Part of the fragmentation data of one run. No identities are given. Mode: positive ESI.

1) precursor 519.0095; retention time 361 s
(190.981 17%),(229.922 16%),(345.047 18%),(358.849 24%),(378.826 18%),(381.197 23%),(433.480 27%),(433.946 19%),(445.022 24%),(448.780 24%),(469.844 24%),(471.152 20%),(486.797 27%),(498.496 58%),(498.988 19%),(499.038 20%),(500.848 23%),(502.788 20%),(507.498 100%),(508.003 51%),(509.906 25%),(516.489 18%)

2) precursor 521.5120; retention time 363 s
(117.000 21%),(217.909 21%),(229.922 16%),(233.939 23%),(261.876 16%),(292.891 26%),(299.929 17%),(348.992 17%),(361.927 16%),(393.837 19%),(398.859 16%),(406.083 17%),(431.484 24%),(443.950 18%),(480.966 21%),(498.494 89%),(500.751 21%),(501.349 24%),(507.498 100%),(508.014 22%),(509.519 17%),(519.012 21%)

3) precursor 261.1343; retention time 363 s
(183.088 10%),(184.096 6%),(230.940 6%),(249.839 2%),(259.113 10%),(261.131 100%)

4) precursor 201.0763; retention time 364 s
(149.067 37%),(155.975 29%),(157.922 21%),(177.949 14%),(201.074 100%)

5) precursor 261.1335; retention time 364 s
(171.899 16%),(198.148 10%),(208.127 15%),(216.116 12%),(231.952 4%),(259.188 10%),(261.133 100%)

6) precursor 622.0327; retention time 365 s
(243.946 12%),(347.846 14%),(379.345 9%),(379.780 10%),(390.855 13%),(393.971 11%),(411.833 11%),(413.970 9%),(419.817 11%),(427.867 14%),(447.306 18%),(452.328 16%),(484.890 13%),(514.261 8%),(515.753 9%),(524.829 9%),(551.417 13%),(566.773 10%),(577.971 9%),(580.236 11%),(604.557 9%),(622.027 100%)

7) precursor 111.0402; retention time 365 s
(88.023 100%),(92.986 23%),(97.028 30%),(99.951 8%),(105.013 42%)

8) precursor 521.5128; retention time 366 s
(95.010 13%),(249.898 10%),(294.836 9%),(312.838 14%),(339.977 9%),(348.990 13%),(349.897 14%),(352.827 9%),(354.121 12%),(408.821 12%),(423.845 19%),(433.942 20%),(451.481 10%),(455.796 12%),(456.833 15%),(467.846 12%),(486.830 10%),(498.497 31%),(507.502 100%),(507.995 32%),(510.032 15%),(519.012 10%)

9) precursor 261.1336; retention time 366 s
(184.096 13%),(187.939 16%),(248.936 34%),(249.941 28%),(256.996 4%),(261.131 100%)

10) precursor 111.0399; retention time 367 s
(77.913 32%),(87.003 55%),(88.024 100%),(97.029 99%),(98.867 23%),(100.038 63%),(109.038 82%)

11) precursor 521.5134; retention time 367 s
(185.959 16%),(245.935 22%),(312.963 16%),(319.923 21%),(331.906 18%),(406.811 15%),(432.933 17%),(433.469 15%),(433.903 21%),(444.309 16%),(451.488 20%),(453.498 18%),(465.467 21%),(492.410 29%),(498.986 54%),(506.036 16%),(506.821 20%),(507.493 100%),(508.486 21%),(509.500 16%),(519.009 26%),(519.974 23%)

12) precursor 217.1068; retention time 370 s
(176.105 20%),(186.992 19%),(215.231 8%),(217.104 100%)

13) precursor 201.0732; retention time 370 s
(178.978 17%),(180.018 13%),(201.074 100%)

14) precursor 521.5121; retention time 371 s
(188.989 32%),(264.926 27%),(337.116 22%),(348.965 27%),(388.815 35%),(401.816 31%),(414.824 25%),(423.489 34%),(426.857 31%),(435.842 34%),(452.121 42%),(480.481 27%),(483.156 36%),(498.497 86%),(498.989 38%),(505.170 24%),(507.513 100%),(508.011 46%),(508.996 35%),(510.001 30%),(511.021 30%),(516.504 49%)

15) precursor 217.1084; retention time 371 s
(105.025 19%),(117.055 14%),(140.002 12%),(147.074 7%),(151.929 7%),(210.139 15%),(217.107 100%)

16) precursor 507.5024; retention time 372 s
(246.927 35%),(259.932 26%),(297.288 26%),(346.846 29%),(360.819 31%),(374.818 34%),(378.878 31%),(386.945 37%),(386.987 52%),(388.885 31%),(395.977 34%),(402.263 31%),(404.466 37%),(426.837 33%),(453.933 37%),(458.971 35%),(477.320 29%),(487.837 44%),(498.497 100%),(498.686 45%),(498.822 30%),(500.809 33%)

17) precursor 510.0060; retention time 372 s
(229.929 12%),(256.979 5%),(319.946 9%),(341.008 8%),(348.989 7%),(407.348 7%),(433.950 15%),(435.843 6%),(441.058 12%),(458.940 11%),(461.273 12%),(480.490 11%),(484.796 10%),(489.816 4%),(494.818 3%),(498.492 36%),(499.499 5%),(506.858 15%),(507.363 5%),(507.497 100%),(507.997 24%),(508.490 10%)

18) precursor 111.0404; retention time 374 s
(81.603 5%),(82.224 6%),(82.441 3%),(89.939 22%),(90.527 28%),(97.029 25%),(98.513 100%),(99.537 32%),(107.516 17%),(108.536 21%)

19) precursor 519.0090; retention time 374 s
(95.010 13%),(251.919 13%),(321.932 20%),(336.889 16%),(338.919 14%),(381.735 12%),(395.482 14%),(398.947 13%),(405.498 18%),(411.407 16%),(433.933 15%),(441.330 25%),(458.517 20%),(465.827 14%),(486.881 13%),(498.331 13%),(498.499 79%),(500.799 14%),(507.502 100%),(510.001 33%),(510.490 15%),(516.518 17%)

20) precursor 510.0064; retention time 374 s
(234.180 12%),(269.919 10%),(295.197 9%),(323.891 11%),(337.942 10%),(338.884 11%),(342.913 9%),(357.271 8%),(392.791 21%),(393.818 8%),(407.869 10%),(411.362 11%),(413.146 8%),(442.430 12%),(464.001 8%),(470.800 10%),(474.950 12%),(488.808 8%),(498.065 11%),(498.489 52%),(507.502 100%),(507.998 12%)

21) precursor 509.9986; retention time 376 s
(229.919 10%),(278.085 16%),(331.969 11%),(344.022 14%),(395.994 12%),(397.844 13%),(404.497 12%),(424.486 15%),(426.866 16%),(430.495 12%),(430.888 8%),(442.833 13%),(442.984 18%),(446.878 14%),(451.486 17%),(464.829 11%),(473.401 12%),(489.496 13%),(493.190 14%),(498.488 52%),(500.486 30%),(507.499 100%)

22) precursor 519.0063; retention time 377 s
(170.972 15%),(191.943 16%),(247.929 17%),(264.903 16%),(321.927 22%),(329.882 18%),(334.927 15%),(346.381 26%),(353.837 15%),(357.186 24%),(426.844 15%),(451.284 23%),(451.493 19%),(471.292 26%),(493.469 20%),(498.497 33%),(498.851 16%),(498.996 17%),(502.303 29%),(507.497 100%),(507.980 17%),(519.006 18%)

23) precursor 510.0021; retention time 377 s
(331.214 28%),(341.947 32%),(360.800 25%),(375.811 27%),(377.891 22%),(411.857 20%),(419.840 23%),(446.991 26%),(452.816 26%),(458.931 20%),(463.806 46%),(464.478 34%),(466.853 23%),(487.900 27%),(492.867 33%),(498.494 81%),(498.554 20%),(498.990 26%),(500.501 24%),(503.914 20%),(507.497 100%),(510.002 22%)

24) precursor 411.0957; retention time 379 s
(97.065 58%),(245.931 100%),(259.086 72%),(272.889 46%),(292.981 48%),(350.892 39%),(351.206 54%),(353.932 43%),(368.944 81%),(372.887 45%),(388.899 47%),(391.868 48%),(406.445 79%),(407.430 97%),(408.973 37%)

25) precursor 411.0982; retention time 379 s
(118.000 24%),(145.049 16%),(152.066 6%),(156.994 23%),(172.990 28%),(182.089 21%),(226.952 21%),(236.931 28%),(349.907 27%),(356.884 16%),(359.194 27%),(374.931 25%),(381.147 20%),(388.889 29%),(392.864 20%),(393.250 5%),(393.850 25%),(400.888 20%),(405.272 21%),(408.347 5%),(409.101 22%),(411.092 100%)

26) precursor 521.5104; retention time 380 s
(173.990 28%),(205.025 29%),(247.941 30%),(337.881 26%),(353.939 20%),(412.294 27%),(412.486 19%),(419.777 19%),(424.979 23%),(451.798 21%),(457.313 26%),(460.480 25%),(478.128 32%),(478.884 23%),(480.506 21%),(498.498 50%),(500.789 21%),(507.501 100%),(508.599 22%),(514.592 30%),(516.507 24%),(519.394 21%)

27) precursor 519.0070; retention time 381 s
(230.931 26%),(277.238 20%),(315.908 16%),(325.293 17%),(342.164 16%),(342.918 17%),(392.989 17%),(427.278 17%),(430.830 25%),(449.169 21%),(468.790 19%),(480.479 17%),(497.827 18%),(498.218 18%),(498.487 73%),(498.793 23%),(498.989 18%),(507.504 100%),(507.660 24%),(508.021 16%),(513.414 18%),(516.505 33%)

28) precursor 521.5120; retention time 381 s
(227.932 17%),(285.828 8%),(372.899 20%),(376.882 26%),(393.798 19%),(401.300 9%),(404.997 23%),(427.934 7%),(477.281 22%),(498.493 47%),(498.533 27%),(498.998 47%),(504.053 6%),(506.127 11%),(507.504 100%),(508.003 19%),(508.502 33%),(508.965 8%),(509.499 27%),(510.596 28%),(513.270 13%),(518.461 21%)

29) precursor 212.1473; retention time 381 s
(120.078 75%),(156.962 60%),(170.966 61%),(193.949 100%),(195.173 48%)

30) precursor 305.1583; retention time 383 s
(177.155 16%),(188.106 8%),(226.885 13%),(239.114 13%),(252.908 15%),(260.960 9%),(285.280 3%),(305.160 100%)

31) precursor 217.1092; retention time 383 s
(171.113 8%),(175.946 9%),(191.003 12%),(192.985 8%),(198.959 7%),(217.107 100%)

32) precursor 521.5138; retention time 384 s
(107.082 23%),(249.903 25%),(321.906 19%),(342.919 34%),(359.381 18%),(379.914 21%),(387.855 36%),(395.476 42%),(409.173 20%),(411.321 20%),(423.816 43%),(427.213 21%),(434.388 22%),(451.491 20%),(464.806 27%),(470.328 20%),(488.488 19%),(493.817 21%),(498.503 46%),(507.489 100%),(508.007 59%),(509.489 27%)

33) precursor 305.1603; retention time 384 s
(169.143 4%),(187.143 8%),(224.894 12%),(258.904 19%),(260.997 15%),(263.901 12%),(305.159 100%)

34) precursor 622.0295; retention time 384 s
(188.013 67%),(249.937 55%),(331.956 78%),(350.879 73%),(367.367 77%),(393.318 57%),(410.823 53%),(412.354 60%),(429.282 84%),(437.843 92%),(438.347 59%),(448.348 66%),(464.881 50%),(465.817 59%),(475.999 48%),(483.329 65%),(518.060 100%),(539.996 65%),(541.784 69%),(546.775 70%),(615.443 74%),(620.344 68%)

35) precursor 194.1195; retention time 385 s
(151.120 41%),(167.024 36%),(174.970 21%),(176.980 64%),(177.050 5%),(194.117 100%)

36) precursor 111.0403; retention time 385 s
(74.932 78%),(87.001 31%),(88.024 100%),(98.089 30%),(99.013 81%)

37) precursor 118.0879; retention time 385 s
(104.037 11%),(118.086 100%)

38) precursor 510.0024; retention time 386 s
(150.969 47%),(338.903 33%),(341.237 27%),(342.919 18%),(433.946 21%),(434.980 29%),(443.790 24%),(451.491 25%),(453.946 19%),(454.819 23%),(456.969 24%),(460.512 23%),(485.215 35%),(489.006 27%),(496.311 30%),(498.461 47%),(498.995 32%),(499.507 29%),(502.405 17%),(504.084 36%),(507.510 100%),(508.339 23%)

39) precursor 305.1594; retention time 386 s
(129.936 3%),(246.903 13%),(264.116 10%),(268.881 11%),(270.899 20%),(285.034 18%),(287.197 8%),(305.158 100%)

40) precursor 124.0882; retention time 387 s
(123.090 24%),(124.088 100%)

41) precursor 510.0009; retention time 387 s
(150.971 34%),(246.916 27%),(249.016 27%),(283.964 53%),(330.966 23%),(342.827 24%),(375.356 30%),(386.473 52%),(424.863 23%),(425.040 24%),(431.951 39%),(442.966 27%),(446.819 24%),(454.895 39%),(460.486 54%),(489.974 25%),(490.806 26%),(498.500 79%),(504.467 25%),(507.509 100%),(508.002 56%),(508.147 24%)

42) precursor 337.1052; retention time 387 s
(80.954 23%),(229.018 20%),(243.866 23%),(267.971 25%),(290.893 18%),(297.000 28%),(300.904 21%),(309.905 15%),(337.102 100%)

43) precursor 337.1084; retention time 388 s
(211.162 17%),(218.861 53%),(282.859 100%),(283.036 9%),(316.084 37%),(330.382 44%),(335.101 32%),(335.159 35%),(335.225 60%)

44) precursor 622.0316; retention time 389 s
(168.864 11%),(266.943 16%),(308.915 16%),(308.955 15%),(376.852 15%),(413.973 29%),(428.839 22%),(449.980 15%),(455.983 14%),(459.818 27%),(518.764 14%),(519.992 15%),(525.537 20%),(527.113 10%),(529.833 12%),(540.016 14%),(566.307 20%),(580.796 13%),(586.832 19%),(589.555 20%),(601.281 9%),(622.027 100%)

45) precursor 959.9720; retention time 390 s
(301.923 13%),(320.253 10%),(452.499 9%),(581.923 7%),(583.024 8%),(602.723 11%),(615.786 13%),(638.189 9%),(713.208 11%),(736.653 11%),(758.658 8%),(796.955 12%),(808.641 8%),(820.173 10%),(826.671 7%),(873.891 6%),(882.626 21%),(886.814 15%),(913.505 9%),(941.015 11%),(957.981 6%),(959.965 100%)

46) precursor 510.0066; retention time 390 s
(189.048 11%),(229.914 13%),(269.948 9%),(272.887 15%),(290.966 10%),(292.905 13%),(302.885 12%),(331.215 10%),(428.849 13%),(441.828 15%),(452.903 13%),(454.951 18%),(472.475 11%),(474.800 12%),(478.947 13%),(480.993 11%),(492.807 11%),(493.939 12%),(498.510 9%),(506.814 10%),(507.499 100%),(508.003 18%)

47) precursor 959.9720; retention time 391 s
(171.133 14%),(261.217 4%),(304.999 16%),(613.768 12%),(685.467 13%),(732.731 17%),(750.056 9%),(801.971 16%),(807.086 8%),(812.626 14%),(814.675 11%),(822.612 11%),(848.626 10%),(866.571 4%),(877.650 17%),(880.711 11%),(886.636 12%),(893.526 7%),(924.642 9%),(938.312 9%),(946.265 8%),(959.963 100%)

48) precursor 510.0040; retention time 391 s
(200.953 21%),(258.841 31%),(289.122 19%),(346.878 24%),(348.986 24%),(396.827 16%),(396.863 24%),(398.861 27%),(432.991 22%),(435.843 25%),(454.925 15%),(464.819 21%),(480.506 19%),(484.316 18%),(489.511 21%),(498.488 58%),(498.662 19%),(506.812 21%),(507.490 100%),(507.530 36%),(508.004 55%),(508.276 18%)

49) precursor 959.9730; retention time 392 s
(474.756 17%),(677.661 6%),(700.635 9%),(703.937 3%),(727.963 10%),(735.134 13%),(739.551 12%),(772.384 4%),(785.216 4%),(811.611 8%),(824.533 5%),(876.741 4%),(898.602 15%),(903.548 5%),(920.630 6%),(922.017 10%),(938.986 8%),(942.198 10%),(959.969 100%)

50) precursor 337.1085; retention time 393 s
(118.094 24%),(200.074 32%),(219.928 21%),(253.843 5%),(280.903 21%),(313.194 21%),(317.912 28%),(319.278 12%),(337.108 100%)

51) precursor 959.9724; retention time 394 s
(141.917 4%),(325.369 18%),(423.840 17%),(424.808 13%),(585.787 12%),(649.806 16%),(668.008 24%),(678.899 4%),(681.649 24%),(684.941 25%),(690.587 5%),(699.714 33%),(714.788 24%),(728.683 11%),(790.731 9%),(869.008 12%),(901.989 12%),(906.278 9%),(942.995 12%),(953.155 8%),(958.007 5%),(959.965 100%)

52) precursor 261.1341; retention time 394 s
(97.075 60%),(231.932 100%),(233.120 23%),(238.911 62%),(245.123 72%)

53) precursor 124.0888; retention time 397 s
(124.088 100%),(124.172 11%)

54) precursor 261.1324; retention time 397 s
(187.907 12%),(220.886 9%),(242.906 6%),(242.951 11%),(259.150 6%),(261.131 100%)

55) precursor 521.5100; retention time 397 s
(131.000 15%),(223.057 13%),(249.015 14%),(310.917 20%),(395.368 23%),(395.478 50%),(416.965 18%),(440.499 21%),(451.491 13%),(454.942 14%),(465.821 14%),(488.736 17%),(493.503 14%),(498.500 19%),(498.986 31%),(499.111 19%),(499.139 15%),(507.502 100%),(508.017 15%),(508.787 16%),(514.793 16%),(517.510 13%)

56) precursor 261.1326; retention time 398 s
(199.039 10%),(239.036 7%),(243.002 5%),(258.923 8%),(261.133 100%)

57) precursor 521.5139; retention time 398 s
(262.921 35%),(303.305 24%),(312.998 22%),(395.480 30%),(451.488 33%),(452.935 28%),(464.298 22%),(488.083 22%),(498.494 58%),(498.990 32%),(504.728 20%),(505.456 22%),(507.492 100%),(507.529 28%),(508.009 46%),(508.500 51%),(510.619 27%),(512.110 26%),(518.371 25%),(519.020 29%),(519.396 20%),(519.429 25%)

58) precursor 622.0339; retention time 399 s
(307.272 26%),(345.229 23%),(351.867 12%),(353.828 14%),(388.861 25%),(390.853 15%),(393.956 17%),(394.816 15%),(405.297 19%),(411.323 25%),(416.292 13%),(421.295 16%),(434.832 16%),(452.960 15%),(477.987 17%),(493.483 16%),(516.429 28%),(531.827 18%),(535.056 18%),(540.002 22%),(620.373 13%),(622.039 100%)

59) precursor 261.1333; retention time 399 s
(184.098 10%),(200.073 14%),(220.937 10%),(233.102 8%),(236.913 8%),(243.016 1%),(248.915 8%),(250.934 13%),(258.931 13%),(261.132 100%)

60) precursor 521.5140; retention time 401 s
(95.013 28%),(248.918 56%),(299.931 28%),(300.863 28%),(310.910 25%),(319.930 23%),(327.987 32%),(350.399 48%),(369.000 36%),(370.873 21%),(424.483 40%),(433.952 21%),(471.097 23%),(492.033 34%),(498.495 81%),(499.489 24%),(500.001 24%),(500.815 34%),(507.495 100%),(508.513 28%),(516.515 36%),(519.003 26%)

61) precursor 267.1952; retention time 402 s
(176.896 12%),(209.944 7%),(215.186 9%),(222.946 8%),(226.283 11%),(248.941 8%),(249.944 6%),(267.193 100%)

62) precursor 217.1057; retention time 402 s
(201.085 19%),(208.440 22%),(217.105 100%)

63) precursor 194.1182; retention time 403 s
(133.085 100%),(175.115 58%),(190.990 90%)

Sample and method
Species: Homo sapiens
Instrument: maXis
Method: C18 reverse phase, ESI positive, maXis
Material: facial skin swab
Extract: ethanol-water 1:1
Clinical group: healthy
Title: Shiseido skin samples
